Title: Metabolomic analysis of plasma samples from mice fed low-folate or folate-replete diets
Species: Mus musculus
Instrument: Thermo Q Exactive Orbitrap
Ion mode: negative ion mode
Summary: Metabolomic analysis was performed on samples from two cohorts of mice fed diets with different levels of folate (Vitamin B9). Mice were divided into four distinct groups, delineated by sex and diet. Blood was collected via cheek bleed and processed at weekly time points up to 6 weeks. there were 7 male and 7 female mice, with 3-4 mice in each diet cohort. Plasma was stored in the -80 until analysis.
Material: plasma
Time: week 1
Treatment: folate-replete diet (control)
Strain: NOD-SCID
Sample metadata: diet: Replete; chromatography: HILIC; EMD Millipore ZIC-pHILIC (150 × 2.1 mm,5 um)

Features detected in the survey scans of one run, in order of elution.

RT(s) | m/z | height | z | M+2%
16 | 125.900 | 4.6e4 | - | -
22 | 125.900 | 5.8e4 | - | -
44 | 89.025 | 3.7e5 | - | -
46 | 125.900 | 5.1e4 | - | -
48 | 143.108 | 4.3e5 | - | -
67 | 139.007 | 4.4e5 | - | -
74 | 143.108 | 3.8e5 | - | -
75 | 89.025 | 3.4e5 | - | -
78 | 196.867 | 6.8e4 | - | -
81 | 214.833 | 6.0e4 | - | -
83 | 194.869 | 7.4e4 | - | -
83 | 212.835 | 5.3e4 | - | -
90 | 367.013 | 4.2e5 | 2 | -
90 | 368.012 | 2.5e5 | 2 | -
90 | 365.017 | 2.5e5 | 2 | -
90 | 907.538 | 1.0e5 | 1 | -
90 | 315.073 | 5.2e4 | - | -
90 | 349.034 | 4.8e4 | - | -
90 | 477.306 | 4.5e4 | - | -
91 | 298.083 | 4.1e5 | 2 | -
91 | 737.527 | 2.5e5 | - | -
91 | 669.076 | 2.4e5 | - | -
91 | 901.370 | 1.8e5 | 1 | -
91 | 289.078 | 1.4e5 | - | -
91 | 290.077 | 1.1e5 | - | -
91 | 332.175 | 1.1e5 | - | -
91 | 462.258 | 1.1e5 | - | -
91 | 91.065 | 1.0e5 | - | -
91 | 461.250 | 9.9e4 | - | -
91 | 96.398 | 8.3e4 | - | -
91 | 673.073 | 7.9e4 | - | -
91 | 332.054 | 7.2e4 | - | -
91 | 303.094 | 6.2e4 | - | -
92 | 529.217 | 2.1e5 | 1 | 66
92 | 616.465 | 2.1e5 | - | -
92 | 618.481 | 1.6e5 | - | -
92 | 671.073 | 1.5e5 | - | -
92 | 134.865 | 1.4e5 | - | -
92 | 136.863 | 7.9e4 | - | -
92 | 817.508 | 7.8e4 | - | -
92 | 791.547 | 6.7e4 | - | -
92 | 602.449 | 6.2e4 | - | -
92 | 605.467 | 6.1e4 | - | -
93 | 434.310 | 4.3e5 | 1 | -
93 | 590.448 | 4.3e5 | - | -
93 | 473.284 | 3.6e5 | - | -
93 | 277.720 | 2.7e5 | - | -
93 | 575.471 | 2.2e5 | 1 | -
93 | 653.304 | 1.8e5 | - | -
93 | 264.210 | 1.8e5 | - | -
93 | 533.459 | 1.6e5 | - | -
93 | 515.237 | 1.4e5 | - | -
93 | 280.113 | 1.3e5 | - | -
93 | 72.703 | 1.1e5 | - | -
93 | 507.370 | 1.0e5 | - | -
93 | 517.235 | 9.8e4 | - | -
93 | 309.317 | 9.8e4 | - | -
93 | 79.957 | 9.7e4 | - | -
93 | 837.555 | 9.4e4 | - | -
93 | 162.983 | 9.2e4 | - | -
93 | 280.743 | 8.4e4 | - | -
93 | 720.474 | 7.0e4 | - | -
94 | 864.546 | 3.5e5 | - | -
94 | 335.333 | 3.0e5 | - | -
94 | 456.275 | 2.9e5 | 1 | -
94 | 881.524 | 2.9e5 | - | -
94 | 574.454 | 2.5e5 | - | -
94 | 771.524 | 2.5e5 | 1 | -
94 | 697.296 | 2.0e5 | - | -
94 | 696.474 | 1.8e5 | - | -
94 | 284.296 | 1.8e5 | - | -
94 | 529.427 | 1.7e5 | - | -
94 | 361.349 | 1.7e5 | - | -
94 | 296.260 | 1.5e5 | - | -
94 | 855.509 | 1.2e5 | - | -
94 | 266.728 | 9.7e4 | - | -
94 | 929.364 | 9.3e4 | - | -
94 | 502.400 | 8.2e4 | - | -
94 | 795.524 | 6.1e4 | - | -
96 | 745.509 | 3.9e5 | - | -
96 | 279.735 | 3.3e5 | - | -
96 | 769.509 | 2.1e5 | - | -
96 | 714.513 | 1.7e5 | - | -
96 | 668.284 | 1.2e5 | - | -
96 | 536.506 | 1.2e5 | - | -
96 | 670.300 | 1.2e5 | - | -
96 | 91.178 | 1.1e5 | - | -
96 | 287.733 | 1.1e5 | - | -
96 | 425.259 | 1.0e5 | - | -
97 | 764.529 | 4.4e5 | - | -
97 | 328.286 | 4.2e5 | - | -
97 | 357.281 | 3.7e5 | - | -
97 | 909.555 | 3.6e5 | - | -
97 | 91.065 | 3.0e5 | - | -
97 | 740.526 | 2.8e5 | 1 | -
97 | 365.344 | 2.7e5 | - | -
97 | 351.222 | 2.7e5 | - | -
97 | 339.328 | 2.4e5 | - | -
97 | 353.201 | 2.3e5 | - | -
97 | 577.486 | 1.9e5 | - | -
97 | 94.068 | 1.9e5 | - | -
97 | 381.233 | 1.4e5 | - | -
97 | 836.551 | 1.3e5 | - | -
97 | 96.847 | 6.0e4 | - | -
98 | 98.398 | 4.9e5 | - | -
98 | 699.500 | 4.5e5 | - | -
98 | 560.479 | 3.8e5 | - | -
98 | 773.540 | 3.5e5 | - | -
98 | 890.561 | 3.4e5 | 1 | -
98 | 721.485 | 3.4e5 | - | -
98 | 473.365 | 3.4e5 | - | -
98 | 726.516 | 2.7e5 | - | -
98 | 98.510 | 2.7e5 | - | -
98 | 804.557 | 2.5e5 | - | -
98 | 337.206 | 2.4e5 | - | -
98 | 747.522 | 2.2e5 | - | -
98 | 724.505 | 2.1e5 | - | -
98 | 406.278 | 1.3e5 | - | -
98 | 871.541 | 1.3e5 | - | -
99 | 93.621 | 5.1e5 | - | -
99 | 479.200 | 4.5e5 | - | -
99 | 780.560 | 3.9e5 | 1 | -
99 | 561.492 | 3.5e5 | - | -
99 | 96.288 | 3.5e5 | - | -
99 | 279.164 | 3.4e5 | - | -
99 | 333.281 | 3.3e5 | - | -
99 | 288.239 | 3.2e5 | - | -
99 | 281.122 | 3.1e5 | - | -
99 | 865.549 | 3.1e5 | - | -
99 | 695.469 | 3.0e5 | - | -
99 | 338.316 | 2.8e5 | - | -
99 | 911.569 | 2.4e5 | - | -
99 | 323.191 | 2.2e5 | - | -
99 | 333.317 | 2.0e5 | - | -
99 | 335.297 | 2.0e5 | - | -
99 | 96.399 | 1.9e5 | - | -
99 | 784.593 | 1.7e5 | - | -
99 | 471.349 | 1.6e5 | - | -
100 | 841.550 | 4.7e5 | - | -
100 | 307.196 | 4.5e5 | - | -
100 | 671.468 | 4.3e5 | - | -
100 | 447.349 | 3.7e5 | - | -
100 | 279.358 | 2.8e5 | - | -
100 | 571.168 | 2.4e5 | - | -
100 | 499.381 | 2.3e5 | - | -
100 | 79.957 | 1.9e5 | - | -
100 | 531.442 | 1.4e5 | - | -
100 | 95.283 | 1.4e5 | - | -
101 | 792.546 | 3.8e5 | - | -
101 | 501.396 | 3.7e5 | - | -
101 | 862.561 | 3.5e5 | - | -
101 | 308.297 | 2.9e5 | - | -
101 | 722.489 | 2.3e5 | - | -
101 | 258.242 | 2.2e5 | - | -
101 | 93.845 | 2.1e5 | - | -
101 | 832.577 | 2.1e5 | - | -
101 | 96.735 | 1.7e5 | - | -
102 | 447.135 | 5.0e5 | - | -
102 | 860.544 | 4.8e5 | - | -
102 | 70.314 | 3.6e5 | - | -
102 | 125.900 | 3.2e5 | - | -
102 | 286.223 | 2.6e5 | - | -
102 | 250.195 | 2.6e5 | - | -
102 | 71.013 | 2.6e5 | - | -
102 | 93.732 | 2.5e5 | - | -
102 | 765.533 | 2.4e5 | - | -
102 | 722.518 | 2.2e5 | - | -
102 | 297.048 | 2.1e5 | - | -
102 | 764.566 | 1.8e5 | - | -
102 | 474.367 | 1.7e5 | - | -
102 | 432.223 | 1.6e5 | - | -
102 | 94.180 | 1.3e5 | - | -
104 | 265.218 | 4.5e5 | - | -
104 | 309.175 | 4.5e5 | - | -
104 | 300.263 | 4.3e5 | - | -
104 | 298.247 | 3.6e5 | - | -
104 | 445.333 | 3.5e5 | - | -
104 | 222.163 | 2.9e5 | - | -
104 | 672.472 | 2.6e5 | - | -
104 | 264.161 | 2.6e5 | - | -
104 | 287.231 | 2.4e5 | - | -
104 | 673.486 | 2.2e5 | - | -
104 | 321.244 | 2.2e5 | - | -
104 | 449.365 | 2.2e5 | - | -
104 | 395.248 | 2.0e5 | - | -
104 | 249.078 | 1.8e5 | - | -
104 | 790.543 | 1.7e5 | - | -
105 | 248.582 | 4.6e5 | - | -
105 | 205.160 | 4.3e5 | - | -
105 | 239.060 | 4.2e5 | - | -
105 | 742.542 | 3.8e5 | - | -
105 | 388.156 | 3.6e5 | - | -
105 | 761.551 | 3.5e5 | 1 | -
105 | 93.621 | 3.3e5 | - | -
105 | 281.127 | 3.1e5 | - | -
105 | 700.504 | 2.3e5 | - | -
105 | 233.155 | 2.2e5 | - | -
105 | 116.935 | 2.1e5 | - | -
105 | 91.178 | 1.5e5 | - | -
105 | 231.168 | 1.3e5 | - | -
106 | 849.607 | 5.0e5 | - | -
106 | 610.377 | 4.8e5 | 1 | -
106 | 209.155 | 4.8e5 | - | -
106 | 293.213 | 4.4e5 | - | -
106 | 196.985 | 4.4e5 | - | -
106 | 255.342 | 4.4e5 | - | -
106 | 612.392 | 4.0e5 | - | -
106 | 417.302 | 3.5e5 | - | -
106 | 421.333 | 3.1e5 | - | -
106 | 346.151 | 3.0e5 | - | -
106 | 419.318 | 2.9e5 | - | -
106 | 94.069 | 2.7e5 | - | -
106 | 757.564 | 2.5e5 | - | -
106 | 508.277 | 2.2e5 | - | -
107 | 239.202 | 5.1e5 | - | -
107 | 763.566 | 4.1e5 | - | -
107 | 223.134 | 3.2e5 | - | -
107 | 267.197 | 3.1e5 | - | -
107 | 774.547 | 2.8e5 | - | -
107 | 195.176 | 2.8e5 | - | -
107 | 598.375 | 2.7e5 | - | -
107 | 725.515 | 2.2e5 | - | -
108 | 367.286 | 4.3e5 | - | -
108 | 313.239 | 3.7e5 | - | -
108 | 767.549 | 2.5e5 | - | -
108 | 265.181 | 2.0e5 | - | -
108 | 309.272 | 1.9e5 | - | -
108 | 390.241 | 1.6e5 | - | -
108 | 461.329 | 1.5e5 | - | -
109 | 339.255 | 4.0e5 | - | -
109 | 211.171 | 3.6e5 | - | -
109 | 277.145 | 3.5e5 | - | -
109 | 620.296 | 3.1e5 | - | -
109 | 377.201 | 3.0e5 | - | -
109 | 469.366 | 2.9e5 | - | -
109 | 443.318 | 2.5e5 | - | -
109 | 493.314 | 2.3e5 | - | -
109 | 109.975 | 1.5e5 | - | -
110 | 577.377 | 3.7e5 | - | -
110 | 543.330 | 3.4e5 | - | -
110 | 254.250 | 2.8e5 | - | -
110 | 226.182 | 2.6e5 | - | -
110 | 465.283 | 2.6e5 | - | -
110 | 599.322 | 2.3e5 | - | -
110 | 209.119 | 1.7e5 | - | -
110 | 568.365 | 1.6e5 | - | -
110 | 788.526 | 1.4e5 | - | -
112 | 484.259 | 4.8e5 | - | -
112 | 570.344 | 4.5e5 | 1 | -
112 | 241.073 | 3.8e5 | - | -
112 | 125.001 | 2.4e5 | - | -
112 | 251.130 | 2.4e5 | - | -
112 | 188.097 | 2.2e5 | - | -
112 | 242.184 | 2.2e5 | - | -
112 | 503.301 | 2.2e5 | - | -
112 | 544.341 | 2.1e5 | - | -
112 | 294.180 | 2.1e5 | - | -
112 | 542.347 | 2.1e5 | - | -
112 | 595.291 | 2.1e5 | - | -
112 | 508.259 | 2.0e5 | - | -
112 | 267.161 | 1.9e5 | - | -
112 | 911.568 | 1.8e5 | - | -
112 | 482.316 | 1.7e5 | - | -
112 | 613.395 | 1.7e5 | - | -
112 | 910.559 | 1.5e5 | - | -
112 | 494.266 | 1.4e5 | - | -
112 | 96.968 | 1.3e5 | - | -
112 | 432.223 | 1.2e5 | - | -
112 | 255.344 | 1.1e5 | - | -
113 | 215.166 | 4.2e5 | - | -
113 | 183.103 | 4.0e5 | - | -
113 | 490.295 | 3.7e5 | - | -
113 | 504.310 | 2.6e5 | - | -
113 | 496.282 | 2.6e5 | - | -
113 | 574.318 | 2.6e5 | - | -
113 | 252.161 | 2.4e5 | - | -
113 | 609.364 | 2.3e5 | - | -
113 | 507.253 | 2.3e5 | - | -
113 | 568.329 | 2.0e5 | - | -
113 | 249.150 | 2.0e5 | - | -
113 | 564.333 | 1.9e5 | - | -
113 | 498.263 | 1.9e5 | - | -
113 | 181.124 | 1.9e5 | - | -
113 | 506.326 | 1.8e5 | - | -
113 | 486.275 | 1.4e5 | - | -
114 | 492.311 | 4.7e5 | - | -
114 | 193.124 | 4.6e5 | - | -
114 | 371.208 | 4.3e5 | - | -
114 | 187.134 | 4.0e5 | - | -
114 | 930.588 | 4.0e5 | 1 | -
114 | 952.576 | 3.7e5 | - | -
114 | 956.607 | 3.1e5 | - | -
114 | 929.578 | 2.6e5 | - | -
114 | 492.250 | 2.5e5 | - | -
114 | 149.010 | 2.2e5 | - | -
114 | 266.140 | 1.9e5 | - | -
114 | 238.145 | 1.8e5 | - | -
114 | 420.244 | 1.7e5 | - | -
114 | 270.172 | 1.5e5 | - | -
114 | 423.253 | 1.5e5 | - | -
114 | 726.518 | 1.4e5 | - | -
114 | 958.621 | 1.3e5 | - | -
114 | 538.316 | 1.3e5 | - | -
115 | 479.299 | 4.6e5 | - | -
115 | 550.316 | 3.9e5 | - | -
115 | 250.145 | 3.7e5 | - | -
115 | 179.092 | 3.2e5 | - | -
115 | 419.258 | 3.0e5 | - | -
115 | 932.605 | 2.9e5 | - | -
115 | 905.579 | 2.9e5 | - | -
115 | 485.267 | 2.6e5 | - | -
115 | 502.296 | 2.4e5 | - | -
115 | 78.959 | 2.4e5 | - | -
115 | 436.284 | 2.2e5 | - | -
115 | 989.664 | 2.0e5 | - | -
115 | 125.900 | 1.9e5 | - | -
115 | 78.958 | 1.7e5 | - | -
115 | 454.285 | 1.5e5 | - | -
116 | 462.274 | 4.2e5 | - | -
116 | 90.954 | 3.1e5 | - | -
116 | 446.259 | 2.5e5 | - | -
116 | 508.341 | 1.7e5 | - | -
116 | 365.141 | 1.6e5 | - | -
116 | 408.225 | 1.4e5 | - | -
116 | 166.041 | 1.4e5 | - | -
116 | 722.489 | 1.4e5 | - | -
116 | 832.576 | 1.4e5 | - | -
117 | 928.574 | 5.0e5 | - | -
117 | 211.134 | 3.4e5 | - | -
117 | 540.331 | 3.3e5 | - | -
117 | 199.134 | 2.6e5 | - | -
117 | 431.220 | 2.5e5 | - | -
117 | 381.205 | 1.5e5 | - | -
117 | 201.150 | 1.4e5 | - | -
117 | 262.146 | 1.4e5 | - | -
117 | 91.065 | 1.2e5 | - | -
117 | 149.134 | 1.2e5 | - | -
119 | 904.575 | 3.3e5 | - | -
119 | 954.590 | 2.8e5 | - | -
119 | 455.220 | 2.4e5 | - | -
119 | 325.239 | 2.3e5 | - | -
119 | 554.349 | 2.1e5 | - | -
119 | 566.349 | 1.8e5 | - | -
119 | 942.593 | 1.5e5 | - | -
120 | 224.130 | 5.0e5 | - | -
120 | 555.316 | 4.9e5 | - | -
120 | 498.290 | 2.9e5 | - | -
120 | 369.157 | 2.7e5 | - | -
120 | 149.097 | 2.6e5 | - | -
120 | 177.093 | 2.1e5 | - | -
120 | 162.116 | 1.7e5 | - | -
120 | 121.102 | 1.5e5 | - | -
120 | 357.175 | 1.3e5 | - | -
120 | 335.224 | 1.2e5 | - | -
120 | 632.359 | 1.1e5 | - | -
121 | 407.221 | 5.1e5 | - | -
121 | 281.177 | 3.1e5 | - | -
121 | 203.129 | 2.9e5 | - | -
121 | 256.192 | 1.9e5 | - | -
121 | 747.521 | 1.5e5 | - | -
121 | 201.114 | 1.5e5 | - | -
121 | 551.320 | 1.5e5 | - | -
121 | 496.333 | 1.4e5 | - | -
121 | 790.545 | 9.9e4 | - | -
122 | 187.089 | 4.6e5 | - | -
122 | 114.936 | 3.2e5 | - | -
122 | 311.224 | 3.1e5 | - | -
122 | 345.208 | 2.2e5 | - | -
122 | 147.118 | 1.7e5 | - | -
122 | 214.182 | 1.5e5 | - | -
122 | 94.068 | 1.4e5 | - | -
122 | 743.547 | 9.8e4 | - | -
122 | 323.224 | 8.5e4 | - | -
123 | 370.155 | 2.0e5 | - | -
123 | 125.900 | 2.0e5 | - | -
123 | 528.295 | 1.9e5 | - | -
123 | 700.505 | 1.6e5 | - | -
123 | 367.141 | 1.2e5 | - | -
123 | 98.510 | 1.2e5 | - | -
123 | 542.310 | 1.0e5 | - | -
123 | 453.265 | 7.2e4 | - | -
123 | 96.969 | 6.5e4 | - | -
124 | 163.077 | 3.1e5 | - | -
124 | 158.119 | 2.3e5 | - | -
124 | 321.193 | 2.0e5 | - | -
124 | 723.499 | 1.5e5 | - | -
124 | 307.193 | 1.3e5 | - | -
124 | 152.992 | 7.7e4 | - | -
125 | 187.098 | 2.0e5 | - | -
125 | 225.150 | 1.8e5 | - | -
125 | 209.130 | 1.4e5 | - | -
125 | 780.560 | 1.2e5 | - | -
125 | 154.100 | 1.0e5 | - | -
127 | 583.258 | 3.3e5 | 1 | -
127 | 415.199 | 2.6e5 | - | -
127 | 391.286 | 2.5e5 | - | -
127 | 309.208 | 2.2e5 | - | -
127 | 668.401 | 2.1e5 | - | -
127 | 347.154 | 1.8e5 | - | -
127 | 425.232 | 1.5e5 | - | -
